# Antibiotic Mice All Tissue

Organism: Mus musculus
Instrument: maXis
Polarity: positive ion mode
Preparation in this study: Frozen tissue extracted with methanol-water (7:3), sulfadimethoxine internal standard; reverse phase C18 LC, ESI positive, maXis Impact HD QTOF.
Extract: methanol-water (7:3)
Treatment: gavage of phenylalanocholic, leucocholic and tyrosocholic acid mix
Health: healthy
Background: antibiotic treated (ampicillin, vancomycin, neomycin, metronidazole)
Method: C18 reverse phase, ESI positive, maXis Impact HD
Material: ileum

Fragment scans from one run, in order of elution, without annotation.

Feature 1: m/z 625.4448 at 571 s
peak_list = [(623.0292,34),(622.0250,100),(558.0090,6),(541.0076,7),(540.0427,4),(539.9949,14),(478.9989,6),(477.9765,5),(475.9926,9),(457.9776,7),(455.9931,6),(432.3802,6),(431.3829,7),(416.9688,5),(413.9791,8),(393.9667,8),(393.8982,4),(332.9296,6),(331.9437,5),(285.0056,4),(269.9370,4),(254.9343,4),(215.1772,4),(190.0469,4),(166.0914,5),(165.0892,40),(107.0872,4),(83.0875,4)]

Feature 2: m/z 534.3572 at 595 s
peak_list = [(299.3091,11),(299.0590,6),(283.2792,10),(282.2773,100),(282.2312,8),(281.2803,9),(275.1813,6),(234.1207,6),(156.9524,6),(142.9375,9),(135.1132,6),(109.0956,7)]

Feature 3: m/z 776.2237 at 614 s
peak_list = [(445.1152,15),(431.0865,12),(430.0915,21),(429.0929,17),(373.0905,18),(372.1004,11),(371.1034,39),(361.0268,10),(360.0282,13),(359.0293,70),(357.0660,31),(356.0686,49),(355.0678,100),(341.0081,12),(301.0598,12),(300.0658,20),(299.0612,82),(297.0843,15),(286.0066,19),(285.0115,23),(281.0512,11),(267.0020,13),(225.0399,11),(225.0176,8),(224.0670,14),(223.0624,54),(167.0537,19),(149.0450,13)]

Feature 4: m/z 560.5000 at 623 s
peak_list = [(281.2628,3),(280.2554,11),(263.2505,22),(262.2480,100),(251.2514,3),(250.2493,8),(133.0987,3)]

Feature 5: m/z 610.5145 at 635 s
peak_list = [(326.1711,3),(282.2718,9),(266.2732,6),(265.2671,18),(264.2646,100),(253.2843,4),(252.2648,15),(164.9174,7),(147.1100,4),(142.9393,7)]

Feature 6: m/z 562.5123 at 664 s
peak_list = [(559.5174,4),(282.2759,23),(280.2580,3),(265.2691,28),(264.2623,100),(264.2299,9),(262.2474,11),(253.2714,5),(252.2652,8),(123.1206,3),(79.0549,4)]

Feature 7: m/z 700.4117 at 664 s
peak_list = [(586.5143,6),(585.5055,32),(584.4962,100),(385.1003,4),(361.0287,7),(359.0291,11),(357.0642,6),(355.0622,10),(225.0464,5),(162.0194,7),(149.0451,5)]

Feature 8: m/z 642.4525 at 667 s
peak_list = [(605.4480,5),(586.5051,9),(585.4995,23),(584.4946,100),(584.4317,13),(584.3845,4),(80.9454,5)]

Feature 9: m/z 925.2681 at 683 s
peak_list = [(446.1359,8),(445.1077,16),(431.0742,15),(430.0758,14),(429.0756,26),(415.0233,20),(373.0908,19),(372.0986,23),(371.1035,38),(360.0213,9),(359.0165,9),(358.9904,6),(357.0611,16),(356.0723,26),(355.0652,100),(321.2245,6),(303.0077,7),(300.0612,9),(299.0633,22),(297.0801,30),(284.9992,12),(241.0919,7),(240.0938,10),(225.0650,8),(225.0400,14),(224.0671,8),(223.0616,23),(201.0125,7)]

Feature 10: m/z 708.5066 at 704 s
peak_list = [(666.4848,10),(665.4638,17),(664.4582,34),(663.4500,67),(663.3027,5),(639.5320,7),(639.4934,10),(609.4039,11),(609.3617,10),(608.3911,40),(607.3872,100),(553.3612,6),(553.3231,13),(552.3237,34),(551.3223,60),(542.4104,6),(496.2639,14),(495.2561,54),(440.1955,5),(439.1917,14),(383.1320,10),(301.0129,5),(264.7593,6),(254.8202,9),(191.0227,5)]

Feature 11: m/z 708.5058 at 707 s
peak_list = [(665.4620,10),(664.4553,33),(663.4507,69),(609.3948,5),(608.3893,39),(607.3870,100),(553.3278,9),(552.3303,36),(551.3239,100),(497.2702,9),(496.2655,19),(495.2622,67),(439.2000,4)]

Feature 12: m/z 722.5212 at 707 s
peak_list = [(686.4254,7),(685.4335,100),(685.3355,4),(664.4351,3),(663.4587,8),(607.3839,16),(552.3307,5),(551.3248,13),(551.2817,5),(496.2700,5),(495.2643,5),(439.2015,3)]

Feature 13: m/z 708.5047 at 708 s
peak_list = [(708.5034,4),(665.4493,9),(664.4452,37),(663.4452,86),(663.3555,4),(609.3940,8),(608.3882,38),(607.3870,100),(553.3312,6),(552.3235,31),(551.3232,88),(497.2662,3),(496.2601,14),(495.2612,54),(495.2005,5),(439.1976,7)]

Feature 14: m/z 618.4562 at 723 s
peak_list = [(561.5020,33),(560.4927,100),(560.3979,6),(540.0198,8),(481.1308,5),(458.9596,5),(455.9754,5),(80.9506,5)]
